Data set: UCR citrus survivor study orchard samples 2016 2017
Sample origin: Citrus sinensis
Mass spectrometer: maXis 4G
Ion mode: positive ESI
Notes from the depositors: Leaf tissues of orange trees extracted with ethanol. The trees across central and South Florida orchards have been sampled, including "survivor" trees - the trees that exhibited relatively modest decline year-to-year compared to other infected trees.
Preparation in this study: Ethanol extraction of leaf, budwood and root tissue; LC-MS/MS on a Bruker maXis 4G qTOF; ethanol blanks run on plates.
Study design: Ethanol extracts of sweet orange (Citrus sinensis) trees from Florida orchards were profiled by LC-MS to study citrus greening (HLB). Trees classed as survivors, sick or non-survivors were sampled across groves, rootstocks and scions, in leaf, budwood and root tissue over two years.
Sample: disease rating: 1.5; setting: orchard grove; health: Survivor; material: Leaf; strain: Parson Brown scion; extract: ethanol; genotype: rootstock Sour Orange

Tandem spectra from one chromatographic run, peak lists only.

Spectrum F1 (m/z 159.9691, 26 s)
[159.969,100];
[113.965,22];
[115.979,11];
[141.960,10];
[113.060,8];
[113.942,8];
[140.988,6];
[149.065,5]

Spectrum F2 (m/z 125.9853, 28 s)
[84.958,100];
[102.970,15];
[100.026,7]

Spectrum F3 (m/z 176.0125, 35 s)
[176.015,100];
[150.015,70];
[156.967,64];
[85.063,57];
[85.028,53];
[141.062,53];
[106.991,51];
[168.926,45];
[144.982,43];
[84.959,42];
[151.937,40];
[158.000,38];
[78.996,34];
[116.929,34]

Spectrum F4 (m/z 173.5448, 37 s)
[171.041,100];
[162.037,29];
[150.016,20];
[84.959,15];
[158.996,12];
[157.044,11];
[164.032,11];
[172.041,10];
[133.019,9];
[121.039,9];
[137.028,9];
[97.029,8];
[170.033,8];
[110.975,7]

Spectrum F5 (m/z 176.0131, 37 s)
[176.016,100];
[150.012,47];
[156.976,45];
[140.941,34];
[145.988,34];
[147.037,34];
[160.077,34];
[145.016,30];
[159.970,30];
[153.988,29];
[166.024,29];
[143.011,26];
[170.962,26];
[129.017,21]

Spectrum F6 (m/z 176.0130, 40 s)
[158.003,100];
[156.966,72];
[125.005,46];
[161.032,45];
[85.028,43];
[160.083,28];
[106.994,27];
[120.013,26];
[176.009,24];
[134.984,23];
[159.972,23]

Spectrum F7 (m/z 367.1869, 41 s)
[367.190,100];
[160.074,35];
[322.129,21];
[365.138,13];
[365.069,13];
[319.897,10];
[245.112,10];
[290.941,9];
[247.950,9];
[121.097,8];
[252.911,8];
[261.980,8];
[270.864,8];
[279.274,8]

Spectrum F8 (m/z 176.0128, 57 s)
[176.015,100];
[158.960,59];
[125.002,48];
[156.961,47];
[157.994,36];
[163.964,28];
[167.023,28];
[149.010,27];
[84.962,24]

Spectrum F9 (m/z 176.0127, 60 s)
[156.963,100];
[176.012,48];
[159.013,41];
[174.015,30];
[170.981,25];
[170.042,24];
[116.974,21];
[138.936,21];
[140.959,21];
[167.019,21];
[125.001,20];
[142.969,19];
[169.956,17];
[122.059,16]

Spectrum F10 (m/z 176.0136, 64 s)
[158.002,100];
[176.013,85];
[154.947,54];
[125.006,32];
[152.951,26];
[116.980,20];
[156.957,16];
[150.010,14]

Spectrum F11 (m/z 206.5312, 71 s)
[105.033,100];
[107.001,16];
[174.982,15];
[185.022,15];
[143.989,14];
[83.088,11];
[135.008,11];
[177.009,11];
[182.128,9];
[129.072,7];
[143.083,7];
[184.971,6]

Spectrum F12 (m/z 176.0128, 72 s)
[124.995,100];
[176.015,97];
[155.096,92];
[131.051,72];
[148.024,72];
[131.087,69];
[114.972,62];
[120.981,46];
[158.009,46];
[134.976,44];
[149.013,41];
[122.001,31]

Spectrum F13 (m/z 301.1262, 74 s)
[301.124,100];
[175.035,23];
[191.110,13];
[97.031,12];
[267.981,12];
[233.081,11];
[258.143,11];
[259.086,11];
[263.907,11];
[186.004,10];
[216.923,10];
[123.041,10];
[145.055,10];
[224.940,10]

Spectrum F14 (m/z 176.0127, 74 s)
[149.033,100];
[176.014,97];
[157.999,81];
[130.997,78];
[130.964,62];
[117.030,51];
[151.940,51];
[156.979,32]

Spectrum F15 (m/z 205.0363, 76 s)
[188.071,100];
[146.060,76];
[144.083,30];
[162.020,24];
[159.097,16];
[192.035,14];
[114.974,13];
[172.027,11];
[196.029,11];
[195.040,10];
[127.038,10];
[155.055,10];
[118.069,10];
[173.984,10]

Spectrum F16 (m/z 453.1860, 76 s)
[453.183,100];
[160.072,11];
[147.045,8];
[364.148,7];
[234.972,6];
[272.102,6];
[161.075,6];
[243.083,5];
[205.132,5];
[206.157,5];
[229.085,5];
[350.933,5];
[380.075,5];
[115.053,5]

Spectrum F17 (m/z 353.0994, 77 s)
[105.019,100];
[127.039,99];
[249.057,68];
[145.049,65];
[217.047,53];
[85.029,52];
[177.054,42];
[231.047,24];
[295.055,20];
[305.070,20];
[245.039,18];
[351.134,18];
[97.030,17];
[109.028,16]

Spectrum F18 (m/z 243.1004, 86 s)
[243.098,100];
[131.050,30];
[203.066,28];
[189.056,22];
[173.060,22];
[216.984,19];
[87.014,15];
[177.061,14];
[208.966,14];
[202.059,12];
[226.162,12];
[119.084,12];
[187.026,12];
[162.040,11]

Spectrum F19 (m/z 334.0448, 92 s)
[105.032,100];
[297.058,36];
[149.060,16];
[123.045,9];
[334.048,8];
[101.022,7];
[106.037,7];
[267.001,5];
[77.038,5];
[177.052,5];
[129.015,4];
[215.018,4];
[97.065,4];
[298.068,4]

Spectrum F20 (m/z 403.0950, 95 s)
[177.055,100];
[145.050,53];
[105.019,49];
[127.037,37];
[159.029,34];
[177.035,24];
[85.028,23];
[129.017,21];
[403.099,18];
[97.027,18];
[239.131,18];
[231.049,13];
[155.036,12];
[175.115,11]

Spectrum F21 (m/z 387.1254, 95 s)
[177.054,100];
[387.126,62];
[145.029,27];
[343.136,18];
[178.060,15];
[385.065,13];
[117.033,11];
[303.099,10];
[137.026,7];
[354.135,7];
[284.125,6];
[147.033,6];
[342.128,6];
[95.051,5]

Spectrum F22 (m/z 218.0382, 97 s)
[105.033,100];
[206.981,12];
[211.008,9];
[177.004,8];
[174.992,7];
[215.030,6];
[171.058,5];
[114.969,4];
[205.051,4];
[106.037,4];
[194.936,4];
[161.006,4];
[195.987,4];
[179.045,3]

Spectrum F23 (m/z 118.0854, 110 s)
[118.085,100];
[96.995,12];
[98.985,12];
[115.931,5]

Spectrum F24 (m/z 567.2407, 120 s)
[567.241,100];
[481.202,68];
[337.103,47];
[259.117,31];
[302.128,18];
[338.108,16];
[482.219,9];
[242.091,9];
[439.184,8];
[277.122,8];
[284.127,8];
[409.097,7];
[337.067,6];
[167.073,6]

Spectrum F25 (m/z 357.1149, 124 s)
[357.114,100];
[197.121,33];
[355.175,27];
[131.087,17];
[207.069,12];
[181.072,12];
[315.076,11];
[151.043,11];
[319.064,10];
[216.031,10];
[206.010,9];
[193.123,9];
[102.971,9];
[336.010,9]

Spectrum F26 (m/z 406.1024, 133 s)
[406.102,100];
[332.075,26];
[334.081,26];
[333.068,22];
[395.055,17];
[261.047,16];
[345.071,15];
[303.085,14];
[253.003,14];
[270.051,13];
[209.155,13];
[114.899,12];
[375.135,12];
[397.092,12]

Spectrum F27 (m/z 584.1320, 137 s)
[584.131,100];
[455.098,55];
[313.072,36];
[387.041,30];
[437.088,26];
[489.073,15];
[417.052,15];
[369.028,13];
[433.113,13];
[388.051,13];
[283.062,12];
[399.041,12];
[405.046,10];
[565.162,10]

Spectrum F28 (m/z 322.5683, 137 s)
[320.066,100];
[313.069,51];
[281.076,38];
[314.072,33];
[299.092,22];
[311.052,21];
[209.035,20];
[300.096,19];
[188.022,17];
[271.060,17];
[319.967,16];
[321.055,15];
[184.155,14];
[187.021,14]

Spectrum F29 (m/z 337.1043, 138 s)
[337.106,100];
[294.919,9];
[85.029,5];
[253.034,5];
[305.095,5];
[99.984,5];
[309.114,5];
[255.018,5];
[175.015,4];
[268.975,4];
[301.145,4];
[182.069,4];
[207.007,4];
[313.927,4]

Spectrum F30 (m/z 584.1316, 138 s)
[584.133,100];
[455.090,74];
[433.119,53];
[207.067,36];
[582.276,34];
[313.079,33];
[337.098,32];
[238.080,28];
[543.146,28];
[455.168,27];
[518.446,26];
[387.050,25];
[435.066,25];
[541.112,24]

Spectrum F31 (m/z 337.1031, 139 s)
[337.103,100];
[207.063,11];
[315.092,7];
[163.051,6];
[243.053,5];
[294.915,5];
[308.910,5];
[268.887,5];
[195.022,5];
[195.115,5];
[208.071,5];
[314.919,5];
[295.011,4];
[319.902,4]

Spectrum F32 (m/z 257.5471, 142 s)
[217.047,100];
[229.049,83];
[205.051,52];
[254.965,36];
[234.948,32];
[254.949,31];
[161.057,29];
[227.071,29];
[143.120,25];
[147.106,25];
[198.065,25];
[244.997,25];
[252.948,24];
[253.953,22]

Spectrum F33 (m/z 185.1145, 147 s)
[185.112,100];
[161.963,6];
[170.042,6];
[179.055,5];
[133.977,5];
[164.069,5];
[98.974,5];
[156.041,5];
[155.050,5];
[161.034,5];
[163.964,4];
[117.958,4];
[154.922,3];
[133.966,3]

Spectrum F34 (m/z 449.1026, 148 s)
[325.077,100];
[303.085,71];
[449.102,50];
[129.054,38];
[377.060,35];
[395.065,35];
[85.029,32];
[427.111,27];
[287.039,25];
[427.318,21];
[326.010,21];
[344.015,20];
[251.098,20];
[282.065,19]

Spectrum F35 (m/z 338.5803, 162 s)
[327.076,100];
[271.061,90];
[234.977,57];
[209.042,55];
[164.963,50];
[98.973,48];
[131.082,48];
[289.892,45];
[296.968,45];
[310.064,45];
[308.910,43];
[332.852,43];
[98.007,41];
[291.063,41]

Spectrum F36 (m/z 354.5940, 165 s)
[343.086,100];
[325.079,88];
[303.084,87];
[334.083,78];
[153.019,44];
[301.064,32];
[219.017,25];
[177.054,23];
[191.075,23];
[302.074,23];
[333.069,21];
[344.084,20];
[253.058,19];
[201.010,18]

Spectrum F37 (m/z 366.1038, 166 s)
[343.086,100];
[334.082,63];
[303.085,43];
[325.076,42];
[153.017,25];
[177.055,16];
[301.071,9];
[237.028,8];
[85.027,8];
[203.023,7];
[304.087,6];
[261.055,5];
[359.043,5];
[344.090,5]

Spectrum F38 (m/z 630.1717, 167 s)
[303.086,100];
[630.172,86];
[476.116,46];
[377.054,26];
[153.019,23];
[395.064,21];
[304.090,18];
[301.071,14];
[177.054,14];
[449.146,13];
[465.141,12];
[129.054,12];
[85.028,12];
[331.099,9]

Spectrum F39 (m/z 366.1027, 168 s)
[343.087,100];
[334.082,61];
[325.078,53];
[303.086,52];
[207.064,43];
[153.018,30];
[177.053,19];
[175.039,15];
[344.088,14];
[304.087,11];
[237.027,10];
[301.071,10];
[219.018,9];
[177.007,8]

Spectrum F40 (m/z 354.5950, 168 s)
[325.076,100];
[343.090,98];
[303.084,64];
[334.083,51];
[237.031,42];
[219.019,27];
[301.072,23];
[153.016,21];
[229.927,20];
[179.029,18];
[111.043,18];
[149.058,17];
[177.056,17];
[186.981,16]

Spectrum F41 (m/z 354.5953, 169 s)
[301.071,100];
[303.085,45];
[257.051,30];
[343.085,28];
[286.022,26];
[286.047,21];
[302.068,21];
[137.061,19];
[200.986,17];
[217.037,16];
[151.082,15];
[173.024,15];
[173.141,14];
[126.078,13]

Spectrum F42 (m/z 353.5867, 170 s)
[301.068,100];
[286.048,16];
[229.092,13];
[291.043,11];
[258.045,10];
[109.031,8];
[219.023,8];
[266.936,7];
[201.004,7];
[302.077,7];
[170.996,7];
[323.978,7];
[324.072,7];
[333.026,7]

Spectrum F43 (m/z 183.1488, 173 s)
[156.135,100];
[183.151,77];
[159.968,60];
[141.963,29];
[172.963,17];
[177.978,17];
[113.965,15];
[141.004,14];
[144.003,13];
[174.986,12];
[133.972,11];
[97.971,10];
[142.979,10];
[84.946,9]

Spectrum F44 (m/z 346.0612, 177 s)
[346.063,100];
[332.051,82];
[301.073,46];
[243.171,41];
[315.064,38];
[127.035,37];
[283.047,36];
[262.097,30];
[333.065,28];
[321.137,27];
[336.767,27];
[196.954,25];
[292.057,25];
[219.016,24]

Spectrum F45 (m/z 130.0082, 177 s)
[97.007,100];
[130.007,93];
[125.006,49];
[124.967,25];
[106.988,24]

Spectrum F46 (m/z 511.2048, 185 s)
[494.173,100];
[495.188,24];
[177.058,14];
[451.170,12];
[337.053,12];
[509.138,11];
[496.185,10];
[503.084,10];
[247.085,10];
[307.131,8];
[377.050,7];
[289.126,6];
[509.222,6];
[281.079,6]

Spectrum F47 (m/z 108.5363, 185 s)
[98.511,100];
[96.010,17];
[97.514,9];
[106.513,9];
[96.506,8];
[99.948,4]

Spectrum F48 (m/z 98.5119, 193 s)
[96.010,100];
[77.998,56];
[95.032,44]

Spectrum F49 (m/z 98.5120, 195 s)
[98.511,100];
[87.009,13];
[96.008,12];
[93.496,4]

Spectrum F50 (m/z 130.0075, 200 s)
[130.011,100];
[117.001,88];
[97.003,85];
[128.006,78];
[103.992,76];
[77.023,66];
[113.947,63];
[127.018,61];
[78.997,59];
[115.999,56];
[84.955,46];
[79.025,44]

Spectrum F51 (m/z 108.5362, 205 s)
[87.003,100];
[86.996,81];
[97.027,75]

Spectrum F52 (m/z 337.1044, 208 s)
[337.101,100];
[276.907,12];
[294.916,9];
[256.240,4];
[321.158,4];
[318.083,4];
[266.069,4];
[298.831,4];
[174.987,4];
[329.147,4];
[187.038,3];
[282.054,3];
[289.022,3];
[326.121,3]

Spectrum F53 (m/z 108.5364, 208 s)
[98.512,100];
[97.514,20];
[96.010,15];
[89.506,12];
[105.004,12];
[87.002,7]

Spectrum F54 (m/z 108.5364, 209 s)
[95.031,100];
[77.999,81];
[86.005,67]

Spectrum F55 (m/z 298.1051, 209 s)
[174.063,100];
[255.083,65];
[255.108,27];
[278.089,26];
[246.103,23];
[264.095,23];
[105.033,22];
[246.072,20];
[276.940,20];
[183.068,17];
[225.043,16];
[175.043,15];
[277.082,15];
[219.062,14]

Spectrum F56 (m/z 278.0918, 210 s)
[235.072,100];
[226.067,55];
[234.954,34];
[121.064,25];
[124.992,22];
[142.999,22];
[244.074,22];
[198.953,18];
[213.093,18];
[235.947,18];
[214.931,17];
[254.950,17];
[105.033,17];
[161.136,16]

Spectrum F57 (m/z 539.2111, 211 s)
[539.215,100];
[453.174,42];
[507.503,39];
[488.296,12];
[537.223,12];
[281.075,12];
[507.963,12];
[273.059,11];
[508.004,11];
[509.990,11];
[334.248,11];
[498.503,11];
[489.893,10];
[181.056,10]

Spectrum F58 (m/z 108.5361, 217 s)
[87.004,100];
[96.008,70];
[95.979,30]

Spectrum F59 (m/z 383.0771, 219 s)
[105.033,100];
[383.076,32];
[280.089,14];
[313.132,14];
[301.946,13];
[229.084,11];
[297.862,11];
[349.047,11];
[271.096,11];
[287.933,11];
[337.056,10];
[106.033,9];
[358.981,9];
[371.110,9]

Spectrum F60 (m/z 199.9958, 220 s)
[199.994,100];
[176.017,32];
[175.996,21];
[176.041,17];
[176.980,16];
[135.950,11];
[177.024,10];
[158.002,10];
[127.007,9];
[156.959,9];
[181.958,9];
[177.975,9];
[161.135,8];
[124.999,8]

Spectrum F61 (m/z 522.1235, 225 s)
[274.072,100];
[522.124,92];
[275.075,11];
[507.499,8];
[498.502,6];
[231.054,4];
[498.997,4];
[276.075,4];
[321.922,3];
[159.056,2];
[274.013,2];
[508.001,2];
[361.057,2]

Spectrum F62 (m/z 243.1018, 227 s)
[243.104,100];
[189.054,35];
[131.047,29];
[133.058,12];
[201.051,12];
[167.039,11];
[154.079,10];
[187.039,10];
[240.931,10];
[137.992,9];
[174.065,8];
[236.959,8];
[222.052,7];
[152.957,7]

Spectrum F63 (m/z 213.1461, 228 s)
[213.144,100];
[135.053,12];
[192.199,10];
[127.048,10];
[142.981,9];
[185.052,9];
[88.937,9];
[179.046,9];
[189.081,8];
[193.054,8];
[133.982,8];
[143.995,8];
[102.968,7];
[187.098,7]

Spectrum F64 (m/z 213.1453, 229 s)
[213.146,100];
[162.009,15];
[102.973,9];
[141.008,8];
[84.960,8];
[119.991,5];
[119.087,5];
[199.052,5];
[172.955,5];
[189.998,5];
[196.053,5];
[193.951,4];
[143.991,4];
[150.064,4]

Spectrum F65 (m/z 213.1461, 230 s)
[213.146,100];
[143.995,18];
[172.968,17];
[162.007,14];
[202.953,11];
[84.959,9];
[203.106,9];
[143.028,9];
[125.979,8];
[142.985,8];
[174.986,8];
[132.092,7];
[167.015,6];
[169.993,5]

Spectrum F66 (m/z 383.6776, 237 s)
[383.676,100];
[313.136,15];
[130.065,14];
[374.676,13];
[157.892,11];
[213.060,10];
[361.062,10];
[375.672,10];
[244.077,9];
[293.706,9];
[345.249,9];
[375.174,9];
[141.060,8];
[243.054,8]

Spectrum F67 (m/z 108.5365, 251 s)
[98.512,100];
[87.007,23];
[97.516,21];
[106.529,14];
[95.014,7];
[96.011,4];
[96.828,4]

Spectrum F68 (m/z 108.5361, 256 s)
[87.004,100];
[96.007,77];
[78.002,37];
[105.013,33]

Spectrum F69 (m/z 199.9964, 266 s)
[176.011,100];
[199.995,86];
[194.989,42];
[158.001,32];
[193.975,26];
[163.145,26];
[176.140,23];
[176.977,19];
[171.020,16];
[175.972,16];
[102.972,15];
[158.963,14];
[197.014,13];
[197.062,12]

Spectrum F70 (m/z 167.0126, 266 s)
[84.961,100];
[125.987,43];
[143.998,37];
[162.007,36];
[165.083,11];
[138.996,9];
[125.076,8];
[95.052,7];
[161.866,7];
[164.068,7];
[120.961,6];
[102.960,6];
[129.988,6];
[124.085,5]

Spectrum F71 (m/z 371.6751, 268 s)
[371.677,100];
[349.657,19];
[350.166,16];
[362.667,12];
[339.890,10];
[234.100,10];
[286.118,8];
[327.652,8];
[340.668,8];
[335.716,7];
[180.085,6];
[354.885,6];
[140.036,6];
[207.061,5]

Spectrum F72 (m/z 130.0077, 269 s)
[130.011,100];
[97.006,35];
[86.018,20];
[106.993,17];
[99.005,15];
[120.023,14];
[115.844,10]

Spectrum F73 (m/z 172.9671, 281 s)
[150.014,100];
[122.014,17];
[149.942,16];
[142.948,12];
[125.987,11];
[132.010,9];
[170.000,8];
[123.022,7];
[106.961,7];
[149.978,6];
[151.011,6];
[156.958,6];
[131.972,6];
[155.975,6]

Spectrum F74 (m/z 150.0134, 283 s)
[150.013,100];
[132.005,26];
[106.027,14];
[146.027,10];
[146.005,9];
[128.012,8];
[122.019,8];
[110.011,6]

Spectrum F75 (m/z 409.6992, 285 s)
[409.700,100];
[368.887,25];
[369.887,17];
[402.807,14];
[370.877,13];
[328.128,12];
[341.874,12];
[381.179,12];
[386.938,12];
[344.162,12];
[402.705,11];
[250.176,11];
[382.818,9];
[390.393,9]

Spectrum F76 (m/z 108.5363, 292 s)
[95.016,100];
[87.007,74];
[96.002,74]

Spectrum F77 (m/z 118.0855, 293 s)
[118.086,100];
[115.503,19]

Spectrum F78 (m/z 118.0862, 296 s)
[118.086,100];
[96.992,8]

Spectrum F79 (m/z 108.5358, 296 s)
[96.011,100];
[87.005,48];
[95.984,24];
[105.016,20]

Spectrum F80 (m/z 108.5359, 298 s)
[86.006,100];
[96.010,89];
[98.012,74];
[87.004,52];
[99.012,31]

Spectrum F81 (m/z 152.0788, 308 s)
[152.078,100];
[100.934,64];
[149.059,64];
[141.076,61];
[150.074,59];
[138.027,57];
[100.016,50];
[127.051,48];
[118.037,46];
[143.996,36];
[146.029,36];
[149.928,21];
[125.079,20]

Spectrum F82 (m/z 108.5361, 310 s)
[87.003,100];
[96.008,65];
[90.947,31];
[77.999,23]

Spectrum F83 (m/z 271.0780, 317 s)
[252.059,100];
[203.923,43];
[231.942,42];
[248.053,37];
[217.971,36];
[251.033,35];
[189.046,34];
[253.273,31];
[258.043,31];
[229.086,30];
[230.930,30];
[210.036,29];
[223.040,27];
[260.075,27]

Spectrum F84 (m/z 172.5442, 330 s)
[150.015,100];
[170.042,22];
[131.996,17];
[170.981,15];
[148.022,14];
[161.033,11];
[152.987,11];
[130.007,9];
[165.007,9];
[129.072,8];
[102.967,8];
[148.976,8];
[127.057,7];
[88.953,6]

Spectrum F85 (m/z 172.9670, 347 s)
[150.014,100];
[138.031,14];
[163.097,13];
[105.067,12];
[147.036,11];
[130.007,11];
[170.035,9];
[155.111,9];
[168.209,8];
[170.057,8];
[169.984,6]

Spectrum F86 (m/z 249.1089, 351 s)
[249.109,100];
[149.017,8];
[115.960,8];
[189.104,8];
[220.059,7];
[83.085,6];
[203.091,5]

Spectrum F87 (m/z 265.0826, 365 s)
[178.060,100];
[245.095,90];
[253.065,86];
[240.940,74];
[213.108,71];
[241.925,69];
[149.052,60];
[170.073,55];
[213.927,55];
[208.065,52];
[135.084,50];
[218.933,48];
[203.899,40];
[254.956,38]

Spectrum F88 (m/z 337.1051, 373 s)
[337.104,100];
[312.932,11];
[211.939,6];
[287.070,6];
[113.051,6];
[258.905,6];
[280.930,6];
[258.195,4];
[270.934,4];
[312.362,4];
[135.017,4];
[236.879,4];
[188.967,3];
[268.121,3]

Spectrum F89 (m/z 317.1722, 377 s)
[317.172,100];
[149.059,67];
[248.942,20];
[305.209,17];
[281.918,17];
[290.249,16];
[205.111,15];
[273.928,13];
[291.896,13];
[148.997,13];
[287.096,13];
[275.131,12];
[296.087,11];
[243.094,11]

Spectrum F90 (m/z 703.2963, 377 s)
[703.299,100];
[700.353,23];
[657.267,18];
[659.260,15];
[685.297,11];
[660.268,11];
[498.182,11];
[701.354,10];
[629.218,9];
[556.188,8];
[557.190,8];
[699.362,8];
[497.182,8];
[644.008,8]

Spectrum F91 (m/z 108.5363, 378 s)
[87.004,100];
[96.011,54];
[99.948,27];
[99.001,17]
